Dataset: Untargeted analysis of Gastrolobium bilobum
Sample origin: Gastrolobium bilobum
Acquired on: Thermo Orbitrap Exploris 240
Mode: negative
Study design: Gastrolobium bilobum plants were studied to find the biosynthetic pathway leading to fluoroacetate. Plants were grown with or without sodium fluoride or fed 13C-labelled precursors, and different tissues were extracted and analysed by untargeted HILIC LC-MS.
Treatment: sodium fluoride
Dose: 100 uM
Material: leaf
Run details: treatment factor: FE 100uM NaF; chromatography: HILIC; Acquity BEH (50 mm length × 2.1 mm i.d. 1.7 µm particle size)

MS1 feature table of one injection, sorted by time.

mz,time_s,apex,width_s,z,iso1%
190.9653,36,1.3e5,2,-,-
206.0822,36,1.3e5,3,-,-
404.1198,36,1.3e5,2,-,-
168.9894,36,6.9e4,5,-,-
102.9319,36,5.6e4,6,-,-
144.9919,36,5.4e4,3,-,-
215.0925,36,5.2e4,2,-,-
68.9958,36,1.2e5,6,-,-
235.0208,36,1.0e5,15,-,-
188.9497,37,9.2e4,2,-,-
387.1299,37,9.1e4,2,-,-
245.9837,37,6.9e4,2,-,-
229.9372,37,2.9e5,25,-,-
208.0890,37,2.6e5,3,-,-
423.1791,37,2.2e5,4,1,26
171.9469,37,1.0e5,5,-,-
50.0224,37,7.2e4,3,-,-
388.0887,37,3.0e5,2,1,18
132.8679,37,1.7e5,28,-,-
501.1957,37,1.2e5,5,-,-
208.9858,37,7.3e4,3,-,-
136.8629,37,6.9e4,8,-,-
197.0432,37,5.4e4,3,-,-
440.1314,37,5.3e4,3,-,-
363.1046,37,7.2e4,2,-,-
375.1661,37,6.1e4,2,-,-
299.9192,37,1.2e5,18,-,-
185.8656,37,8.7e4,3,-,-
167.0350,37,7.1e4,3,-,-
507.1143,37,8.8e4,8,-,-
346.1143,38,8.5e4,2,-,-
344.9791,38,8.1e4,10,-,-
233.9364,38,1.2e5,13,-,-
129.9758,38,1.3e5,25,-,-
377.1818,38,6.1e4,4,-,-
300.1089,38,1.5e5,3,-,-
170.0459,38,7.6e4,3,-,-
231.0809,38,2.7e5,3,1,11
119.9470,38,6.5e4,9,-,-
175.9812,38,1.1e5,9,-,-
431.1923,39,6.5e5,4,-,-
247.1000,39,7.6e4,4,-,-
227.0548,39,5.5e4,2,-,-
174.0594,39,2.5e5,10,-,-
147.0663,39,6.6e4,2,-,-
102.0196,39,5.3e4,3,-,-
215.0562,39,1.7e5,3,-,-
432.1957,39,1.6e5,3,-,-
499.1797,39,1.3e5,3,-,-
314.0131,39,9.8e4,16,-,-
97.0294,39,1.2e5,3,-,-
278.0742,39,5.9e4,1,-,-
222.0255,40,2.6e5,2,1,8
229.9010,40,6.8e4,15,-,-
258.9551,40,5.6e4,2,-,-
159.0299,40,6.8e5,2,1,9
132.0302,40,8.0e4,2,-,-
165.0226,40,7.6e4,15,-,-
405.1304,40,5.5e4,4,-,-
273.0228,40,1.5e5,2,-,-
240.0361,40,4.1e5,4,1,9
190.8425,40,6.3e4,3,-,-
325.0929,40,5.7e4,3,-,-
93.0079,40,4.0e5,4,-,-
223.0461,40,9.6e4,3,-,-
291.0334,41,1.9e5,4,-,-
80.0016,41,5.2e4,3,-,-
295.1147,41,1.2e5,2,-,-
213.0171,41,1.1e5,4,-,-
232.1191,41,9.9e4,2,-,-
545.0914,41,5.5e4,6,1,51
540.0996,41,5.9e5,5,1,25
213.8796,41,1.0e5,10,-,-
177.0404,41,9.4e4,3,-,-
53.0120,41,8.6e4,4,-,-
281.0626,41,1.1e5,5,-,-
296.1000,42,1.2e5,6,-,-
323.1349,42,5.8e4,4,-,-
206.0670,42,4.0e5,3,1,10
274.0545,42,5.4e4,2,-,-
591.0968,42,5.3e4,4,-,-
223.0571,42,3.2e5,3,-,-
479.1091,42,1.1e5,5,-,-
197.9632,42,1.3e5,14,-,-
177.9031,42,5.3e4,9,-,-
196.0382,43,6.7e4,3,-,-
448.1099,43,9.4e4,4,1,37
385.1141,43,1.1e5,3,1,26
176.0645,43,8.5e4,5,-,-
296.0626,43,6.5e4,5,-,-
260.0142,43,5.6e4,2,-,-
160.0890,43,5.9e5,3,-,-
93.0079,43,4.2e5,3,-,-
212.0048,43,1.2e5,5,-,-
364.1249,43,6.5e4,3,-,-
158.0823,44,2.1e5,3,1,19
263.0021,44,1.1e5,5,-,-
228.0764,44,7.0e4,3,-,-
244.0044,44,1.3e5,3,-,-
311.0986,44,5.8e4,3,-,-
164.8361,44,9.7e4,8,-,-
194.9058,44,9.4e4,19,-,-
470.1780,44,6.2e4,2,-,-
245.0666,44,5.4e4,3,-,-
421.1635,44,1.8e5,4,1,29
209.0431,44,1.0e5,3,-,-
390.8704,44,9.3e4,21,-,-
225.0171,44,6.0e4,2,-,-
418.0993,44,2.0e5,4,-,-
389.1349,44,1.0e5,4,1,27
188.9419,44,6.9e4,8,-,-
99.0088,44,6.0e4,6,-,-
252.0473,44,5.5e4,9,-,-
160.8420,44,2.0e5,16,-,-
250.0568,44,1.2e5,2,-,-
197.8079,44,8.1e4,7,-,-
259.8162,44,5.9e4,6,-,-
286.9864,45,1.3e5,2,-,-
355.1036,45,1.7e5,4,1,18
339.8383,45,7.3e4,4,-,-
286.0180,45,6.8e4,8,-,-
181.0718,45,6.2e4,3,-,-
246.0596,45,6.0e4,3,-,-
162.8391,45,2.0e5,16,-,-
115.9207,45,7.3e4,4,-,-
68.9958,45,8.1e4,7,-,-
195.8110,46,7.2e4,5,-,-
256.0311,46,6.9e4,8,-,-
173.0455,46,1.1e5,3,-,-
192.9287,46,7.8e4,15,-,-
275.0708,46,6.9e4,2,-,-
253.0678,46,6.2e4,4,-,-
377.1088,46,6.2e4,1,-,-
247.0999,46,9.0e4,4,-,-
216.0125,47,8.0e4,2,-,-
134.8947,47,1.5e5,11,-,-
266.0895,47,6.0e4,2,-,-
146.9386,47,4.3e5,28,-,-
230.9601,47,1.2e5,2,-,-
142.9290,47,7.9e4,6,-,-
323.0621,47,9.5e4,2,-,-
358.1012,47,6.3e4,4,-,-
387.1297,47,6.3e4,4,-,-
296.1365,47,1.1e5,4,-,-
250.0945,47,8.4e4,3,-,-
115.0401,48,2.1e5,4,-,-
134.0539,48,5.5e4,5,-,-
258.9159,48,1.5e5,17,-,-
498.0243,48,8.4e4,7,-,-
227.0590,48,5.9e4,9,-,-
293.1761,48,7.0e4,4,-,-
231.9456,48,2.1e5,8,-,-
342.8773,48,5.4e4,6,-,-
357.0981,48,2.1e5,4,-,-
57.9757,48,6.1e4,2,-,-
180.8997,49,1.1e5,10,-,-
102.9488,49,9.1e4,21,-,-
415.0860,49,6.1e4,4,-,-
249.0369,49,5.3e4,4,-,-
348.1020,49,1.0e5,4,-,-
136.8917,49,5.4e4,10,-,-
364.0887,49,4.6e5,4,-,-
348.0338,49,7.6e4,2,-,-
337.0694,49,1.3e5,3,-,-
279.9778,49,6.8e4,3,-,-
128.9596,49,1.6e5,18,-,-
208.0018,49,6.1e4,2,-,-
365.0921,49,7.4e4,4,-,-
327.0874,50,8.1e4,6,-,-
269.0789,50,6.3e4,4,-,-
146.9660,50,7.1e5,6,-,-
227.0553,50,6.3e4,2,-,-
452.2140,50,5.9e4,3,-,-
129.0193,51,3.3e5,2,-,-
388.0887,51,6.9e4,3,-,-
310.1158,51,6.5e4,5,-,-
233.9429,51,1.4e5,9,-,-
287.1501,51,6.6e4,4,-,-
349.8671,51,6.2e4,11,-,-
249.9422,51,5.2e4,5,-,-
128.9596,51,1.6e5,8,-,-
299.0406,51,8.2e4,6,-,-
171.0272,51,5.9e4,6,-,-
262.9754,51,1.2e5,7,-,-
249.0436,51,2.8e5,7,1,7
407.1349,52,8.9e4,2,-,-
233.9725,52,6.8e5,7,1,11
135.0445,52,1.9e5,6,-,-
198.0399,52,1.3e5,7,-,-
172.0209,52,3.1e5,7,-,-
320.9807,52,8.5e4,2,-,-
299.0653,52,8.1e4,7,-,-
345.1191,52,1.3e5,3,-,-
316.0555,52,7.6e4,4,-,-
362.1093,52,5.9e4,3,-,-
294.0744,52,6.6e4,5,-,-
180.0527,52,2.7e5,7,-,-
100.0040,53,5.3e5,1,-,-
235.0585,53,2.7e5,3,1,10
120.0316,53,1.7e5,1,-,-
